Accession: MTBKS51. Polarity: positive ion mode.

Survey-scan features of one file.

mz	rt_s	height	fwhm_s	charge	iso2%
139.992	505	3.5e1	14	-	-
182.979	507	5.1e1	10	-	-
139.988	507	3.5e1	3	-	-
159.971	507	3.4e1	27	-	-
128.955	508	9.8e1	149	-	-
115.968	509	3.4e1	45	-	-
102.016	513	5.1e1	27	-	-
169.980	519	4.2e1	4	-	-
141.964	521	8.6e1	53	-	-
111.986	523	5.3e1	86	-	-
169.982	525	3.5e1	23	-	-
139.991	526	3.5e1	14	-	-
159.969	532	3.4e1	31	-	-
186.962	534	1.2e2	60	-	-
139.991	536	4.1e1	11	-	-
489.246	536	3.6e1	4	-	-
790.370	537	1.6e2	6	1	-
121.068	537	1.4e2	9	-	-
267.127	537	1.3e2	9	-	-
486.096	537	1.0e2	8	-	-
102.015	537	4.3e1	30	-	-
281.106	537	7.9e1	13	-	-
425.138	537	7.0e1	6	-	-
369.174	537	6.2e1	5	-	-
159.972	537	3.4e1	9	-	-
466.220	538	1.2e2	6	1	-
432.240	538	1.1e2	13	1	-
409.163	538	8.2e1	11	1	-
487.099	538	5.6e1	5	-	-
366.040	538	3.6e1	4	-	-
171.999	540	3.6e1	8	-	-
425.135	542	4.9e1	10	1	-
405.217	542	4.3e1	5	-	-
111.990	543	3.4e1	7	-	-
475.255	545	3.5e1	7	-	-
184.983	545	3.8e1	5	-	-
486.099	546	4.5e1	5	-	-
154.994	546	4.6e1	5	-	-
169.982	552	3.9e1	13	-	-
154.993	553	5.7e1	7	-	-
288.292	555	3.8e1	2	-	-
466.217	556	3.8e1	5	-	-
404.208	557	7.4e1	4	-	-
409.162	558	4.6e1	9	-	-
425.137	558	4.4e1	7	-	-
102.017	559	4.3e1	12	-	-
154.990	559	6.4e1	11	-	-
139.991	559	3.9e1	18	-	-
404.204	560	8.1e1	6	-	-
111.988	560	4.3e1	21	-	-
432.234	561	6.2e1	5	-	-
242.288	562	9.8e1	19	1	-
432.240	562	7.4e1	9	-	-
474.245	562	5.9e1	5	-	-
389.191	562	3.5e1	6	1	-
156.979	565	3.4e1	5	-	-
141.962	568	6.9e1	13	-	-
154.995	569	5.4e1	16	-	-
102.018	573	4.3e1	6	-	-
182.982	573	4.9e1	4	-	-
111.986	573	3.7e1	10	-	-
128.957	574	8.6e1	4	1	-
184.989	577	3.5e1	3	-	-
139.993	578	3.7e1	25	-	-
115.968	580	3.4e1	18	-	-
130.012	581	8.0e1	102	-	-
171.997	589	3.6e1	13	-	-
102.018	591	5.4e1	21	-	-
186.963	592	1.2e2	79	-	-
154.988	593	6.1e1	6	-	-
154.995	595	4.9e1	6	-	-
111.987	598	5.0e1	16	-	-
184.989	599	3.9e1	15	-	-
154.991	599	5.3e1	8	-	-
182.976	599	3.9e1	4	-	-
346.296	601	6.5e1	9	-	-
346.301	603	5.7e1	10	-	-
184.989	605	4.0e1	12	-	-
102.016	606	3.9e1	12	-	-
111.987	609	3.6e1	22	-	-
139.993	611	5.0e1	19	-	-
154.994	612	5.1e1	8	-	-
102.019	617	3.9e1	4	-	-
139.989	619	4.1e1	6	-	-
354.287	622	3.9e1	6	1	-
111.988	624	3.7e1	9	-	-
354.289	626	4.5e1	5	-	-
154.991	628	5.9e1	13	-	-
128.955	629	8.3e1	12	-	-
154.996	629	3.9e1	6	-	-
354.284	632	4.8e1	7	-	-
182.980	633	5.4e1	3	-	-
184.988	634	4.5e1	10	-	-
354.288	634	4.2e1	22	-	-
139.992	637	4.5e1	24	-	-
128.955	641	6.3e1	6	-	-
115.968	641	3.4e1	15	-	-
141.964	646	8.2e1	96	-	-
184.987	646	4.4e1	9	-	-
154.994	647	4.5e1	4	-	-
139.993	651	5.3e1	12	-	-
130.012	655	6.6e1	53	-	-
128.956	657	6.6e1	41	-	-
186.961	661	8.7e1	8	-	-
186.964	669	8.7e1	12	-	-
115.968	672	3.6e1	6	-	-
130.969	673	5.1e1	8	-	-
184.989	675	5.2e1	8	-	-
141.963	676	7.1e1	15	-	-
130.971	677	5.2e1	45	-	-
149.959	678	3.8e1	7	-	-
184.990	681	4.8e1	8	-	-
186.961	682	7.7e1	7	-	-
335.284	685	3.6e1	18	-	-
186.964	689	7.9e1	5	-	-
141.964	690	7.7e1	12	-	-
184.990	693	5.7e1	12	-	-
154.992	694	5.9e1	20	-	-
149.957	695	3.8e1	35	-	-
139.992	696	5.9e1	22	-	-
141.964	700	7.0e1	23	-	-
335.278	703	3.9e1	6	-	-
186.965	704	6.7e1	13	-	-
182.978	704	5.1e1	3	-	-
154.989	704	4.9e1	8	-	-
184.990	705	5.4e1	10	-	-
149.957	706	4.0e1	8	-	-
335.287	706	3.7e1	5	-	-
101.073	707	3.8e1	33	-	-
130.012	709	6.0e1	76	-	-
154.994	710	4.9e1	11	-	-
366.326	711	4.1e1	5	-	-
101.072	712	3.4e1	4	-	-
542.426	713	3.5e1	8	-	-
410.348	714	5.9e1	11	-	-
454.375	714	6.2e1	5	-	-
149.958	715	3.7e1	14	-	-
186.965	715	7.7e1	9	-	-
115.968	715	3.7e1	21	-	-
379.308	716	6.4e1	12	-	-
572.440	717	7.9e1	16	-	-
542.416	718	4.9e1	5	-	-
143.964	718	3.5e1	24	-	-
366.326	719	6.2e1	18	-	-
182.974	719	4.6e1	5	-	-
423.334	720	4.3e1	15	-	-
401.292	720	4.1e1	20	-	-
572.433	720	8.9e1	13	-	-
113.967	720	6.7e1	20	-	-
616.459	723	5.5e1	26	-	-
128.955	723	4.3e1	27	-	-
186.969	724	7.5e1	10	-	-
335.282	725	7.0e1	20	-	-
586.446	725	3.5e1	10	-	-
130.972	726	3.5e1	4	-	-
498.402	726	6.8e1	26	-	-
573.443	726	3.9e1	12	-	-
184.991	727	6.9e1	26	-	-
441.365	727	3.6e1	4	1	-
141.000	727	3.6e1	23	-	-
542.423	727	5.2e1	19	1	-
380.329	727	4.4e1	4	-	-
485.386	729	5.3e1	23	-	-
573.436	729	3.4e1	5	-	-
454.371	730	7.4e1	5	-	-
379.307	731	6.0e1	12	-	-
154.987	731	4.5e1	4	-	-
529.413	732	4.7e1	23	-	-
410.349	732	8.4e1	28	-	-
401.287	732	3.7e1	6	-	-
528.410	733	1.5e2	32	1	-
410.352	733	7.0e1	7	-	-
498.394	733	6.3e1	4	-	-
441.363	733	4.3e1	8	-	-
440.359	735	1.3e2	29	-	-
366.330	735	7.6e1	5	-	-
454.375	736	9.1e1	28	-	-
396.335	736	7.3e1	33	-	-
423.340	736	4.9e1	4	-	-
380.324	736	4.4e1	10	-	-
445.316	736	3.5e1	13	-	-
424.355	736	3.8e1	7	-	-
130.972	736	3.5e1	12	-	-
141.964	737	7.3e1	41	-	-
186.970	737	7.0e1	3	-	-
113.968	737	6.4e1	64	-	-
149.956	737	4.0e1	9	-	-
335.284	738	6.9e1	15	-	-
440.361	738	1.0e2	21	-	-
143.965	739	4.1e1	24	-	-
556.440	741	3.8e1	10	-	-
184.989	742	7.5e1	6	-	-
380.336	744	3.6e1	6	-	-
600.459	746	3.6e1	12	-	-
158.006	746	8.5e1	10	-	-
335.283	747	5.1e1	16	-	-
101.073	747	4.8e1	39	-	-
279.162	747	3.5e1	8	-	-
468.390	749	3.6e1	5	-	-
153.964	749	3.4e1	5	-	-
